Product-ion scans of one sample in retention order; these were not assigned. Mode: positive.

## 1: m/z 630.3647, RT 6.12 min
peakList = [(116.070,213),(169.074,185),(227.159,279),(228.152,129),(260.196,148),(261.137,431),(289.136,245),(374.225,1000),(375.229,238),(402.215,190)]

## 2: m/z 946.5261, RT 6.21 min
peakList = [(229.154,441),(263.138,1000),(315.171,523),(412.221,691),(462.238,785),(525.310,441),(569.333,771),(577.300,777),(716.400,681),(831.468,580)]

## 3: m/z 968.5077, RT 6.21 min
peakList = [(133.062,48),(172.066,46),(267.130,37),(285.193,39),(452.320,34),(549.253,34),(583.279,44),(924.483,85),(965.287,39),(968.509,1000)]

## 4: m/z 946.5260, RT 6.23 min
peakList = [(263.137,1000),(315.169,522),(412.224,528),(428.255,484),(462.240,791),(525.307,464),(569.329,760),(577.304,937),(716.403,855),(831.468,586)]

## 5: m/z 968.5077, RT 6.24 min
peakList = [(209.009,46),(368.278,54),(370.292,68),(434.298,41),(483.224,43),(595.286,82),(596.277,89),(597.335,58),(924.499,43),(968.517,1000)]

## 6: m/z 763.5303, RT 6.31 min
peakList = [(95.046,58),(135.121,70),(177.051,113),(279.208,56),(391.238,296),(392.249,195),(393.185,69),(393.260,1000),(394.267,306),(423.377,57)]

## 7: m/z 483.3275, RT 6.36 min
peakList = [(86.096,22),(104.107,193),(125.001,70),(184.073,1000),(185.076,70),(186.079,24),(299.258,31),(308.300,135),(309.297,77),(483.328,22)]

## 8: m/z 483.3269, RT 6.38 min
peakList = [(86.098,20),(104.107,212),(105.111,27),(125.002,99),(184.073,1000),(185.076,63),(186.079,55),(258.108,31),(308.298,123),(309.298,54)]

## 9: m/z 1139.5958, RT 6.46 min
peakList = [(104.106,70),(177.054,50),(185.078,49),(348.070,40),(520.268,54),(520.340,1000),(521.283,84),(521.343,223),(522.343,54),(542.319,191)]

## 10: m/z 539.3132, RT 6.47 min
peakList = [(104.107,481),(123.042,21),(146.981,114),(147.044,25),(337.269,30),(365.300,20),(483.197,55),(483.247,1000),(484.252,95),(537.306,31)]

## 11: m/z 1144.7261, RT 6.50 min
peakList = [(313.216,61),(517.313,61),(520.340,1000),(521.340,493),(522.347,103),(523.305,64),(542.325,224),(543.328,103),(601.310,72),(647.383,67)]

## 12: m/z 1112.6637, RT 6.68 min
peakList = [(104.108,98),(184.079,17),(185.073,23),(496.339,1000),(497.341,296),(498.337,60),(518.321,228),(519.326,39),(520.310,20),(619.245,20)]

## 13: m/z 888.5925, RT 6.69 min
peakList = [(104.108,177),(184.083,21),(266.996,16),(394.294,19),(459.252,119),(460.259,36),(518.321,1000),(519.325,261),(520.327,26),(535.472,16)]

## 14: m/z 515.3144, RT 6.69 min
peakList = [(86.097,19),(104.107,467),(146.981,93),(245.224,11),(313.247,12),(313.274,44),(337.270,16),(459.248,1000),(460.258,51),(478.276,15)]

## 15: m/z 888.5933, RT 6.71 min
peakList = [(104.108,404),(169.118,62),(260.147,73),(293.206,61),(459.249,256),(460.248,77),(492.213,66),(496.340,169),(518.320,1000),(519.327,411)]

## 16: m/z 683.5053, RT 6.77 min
peakList = [(151.107,10),(175.072,8),(177.054,10),(204.114,13),(230.082,8),(270.182,9),(297.237,9),(393.266,10),(681.496,16),(683.507,1000)]

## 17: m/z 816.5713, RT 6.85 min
peakList = [(104.107,381),(327.144,52),(346.018,54),(359.168,55),(485.263,356),(486.268,81),(496.341,49),(544.334,1000),(545.333,220),(569.970,47)]

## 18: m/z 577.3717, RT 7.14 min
peakList = [(121.059,88),(137.059,1000),(161.060,325),(177.089,727),(191.107,364),(202.057,124),(203.071,141),(233.080,170),(277.070,105),(279.088,113)]

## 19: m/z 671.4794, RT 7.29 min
peakList = [(95.088,24),(139.049,21),(271.105,20),(285.220,21),(317.207,50),(319.222,1000),(320.227,150),(364.215,23),(375.246,239),(376.258,49)]

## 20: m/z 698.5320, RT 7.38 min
peakList = [(306.277,36),(346.270,1000),(347.218,133),(347.271,233),(348.276,29),(349.248,24),(375.249,250),(376.256,51),(377.262,25),(695.504,27)]

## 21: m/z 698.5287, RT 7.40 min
peakList = [(345.237,49),(346.270,1000),(347.215,155),(347.275,222),(348.229,76),(348.279,78),(349.234,94),(375.248,217),(376.250,79),(695.464,72)]

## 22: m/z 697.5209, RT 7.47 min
peakList = [(84.086,54),(91.056,52),(137.140,50),(165.161,51),(226.144,48),(299.164,49),(343.213,50),(426.224,48),(695.468,51),(697.519,1000)]

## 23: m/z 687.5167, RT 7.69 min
peakList = [(163.144,29),(184.069,47),(187.133,39),(231.197,28),(333.239,1000),(334.243,224),(376.255,28),(377.268,546),(378.273,94),(617.399,28)]

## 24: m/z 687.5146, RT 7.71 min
peakList = [(125.092,51),(213.120,78),(309.211,56),(310.181,55),(325.195,57),(333.238,1000),(334.243,233),(377.228,51),(377.267,214),(378.263,130)]

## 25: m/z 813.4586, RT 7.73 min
peakList = [(147.119,60),(246.217,64),(337.268,198),(375.249,67),(377.264,1000),(378.269,138),(379.272,77),(387.151,143),(413.172,185),(414.170,63)]

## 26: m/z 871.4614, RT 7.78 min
peakList = [(133.089,76),(160.918,61),(162.910,137),(163.910,65),(325.183,48),(331.114,53),(377.267,1000),(378.270,218),(517.271,54),(869.565,49)]

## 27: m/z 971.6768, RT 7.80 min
peakList = [(199.019,1000),(263.235,76),(264.259,74),(275.199,78),(377.263,529),(378.269,165),(617.401,783),(618.359,72),(618.401,172),(619.397,100)]

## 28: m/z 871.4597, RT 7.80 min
peakList = [(162.904,154),(184.077,44),(377.146,47),(377.212,57),(377.268,1000),(378.270,272),(497.315,40),(517.264,43),(518.174,49),(622.018,46)]

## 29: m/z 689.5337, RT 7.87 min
peakList = [(102.054,33),(109.103,36),(147.049,30),(331.226,158),(332.232,54),(335.255,240),(336.265,58),(377.265,1000),(378.271,292),(379.283,48)]

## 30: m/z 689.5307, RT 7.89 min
peakList = [(119.086,42),(123.081,51),(332.080,45),(332.230,116),(333.147,50),(335.253,287),(336.268,51),(351.198,43),(377.267,1000),(378.268,233)]

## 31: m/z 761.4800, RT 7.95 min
peakList = [(171.115,37),(177.113,41),(184.075,194),(353.015,52),(398.222,47),(461.297,42),(630.428,52),(664.426,70),(761.480,1000)]

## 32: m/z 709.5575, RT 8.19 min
peakList = [(133.084,38),(170.074,24),(353.264,1000),(354.270,259),(355.268,31),(375.183,24),(377.262,79),(379.281,930),(380.282,210),(707.499,57)]

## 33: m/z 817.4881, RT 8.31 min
peakList = [(377.261,84),(379.281,1000),(380.278,146),(389.177,157),(415.184,219),(416.199,61),(429.179,48),(431.196,57),(445.201,195),(462.193,61)]

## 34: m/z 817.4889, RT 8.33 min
peakList = [(331.206,60),(379.279,1000),(380.281,164),(389.181,217),(390.170,96),(415.190,165),(445.195,284),(446.211,61),(463.324,62),(465.308,91)]

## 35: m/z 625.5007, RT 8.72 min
peakList = [(109.100,31),(349.964,32),(351.961,31),(455.983,42),(475.982,30),(478.002,36),(540.005,133),(558.021,68),(622.029,1000),(623.029,306)]

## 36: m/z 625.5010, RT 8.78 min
peakList = [(279.232,37),(393.969,35),(413.981,40),(475.997,38),(477.992,50),(540.004,141),(541.012,56),(558.016,88),(622.030,1000),(623.033,413)]

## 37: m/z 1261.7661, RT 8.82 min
peakList = [(204.088,246),(366.081,77),(366.138,1000),(367.139,147),(372.969,53),(507.308,56),(1080.270,50)]

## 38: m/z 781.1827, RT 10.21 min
peakList = [(115.072,115),(175.131,71),(184.072,1000),(211.096,96),(223.060,90),(225.064,85),(300.059,64),(356.074,74),(362.015,70),(781.184,244)]

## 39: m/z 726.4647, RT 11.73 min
peakList = [(135.013,26),(217.080,24),(226.954,35),(685.218,16),(685.331,38),(685.434,1000),(686.316,18),(686.440,494),(687.441,117),(688.441,22)]

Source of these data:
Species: Mus musculus
Acquired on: maXis
Preparation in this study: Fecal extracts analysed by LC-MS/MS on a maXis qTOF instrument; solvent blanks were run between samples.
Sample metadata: time: week 1; material: feces; treatment: antibiotics (ampicillin, vancomycin, neomycin, metronidazole) and bile acid gavage; method: maXis qTOF, LC-MS/MS
Title: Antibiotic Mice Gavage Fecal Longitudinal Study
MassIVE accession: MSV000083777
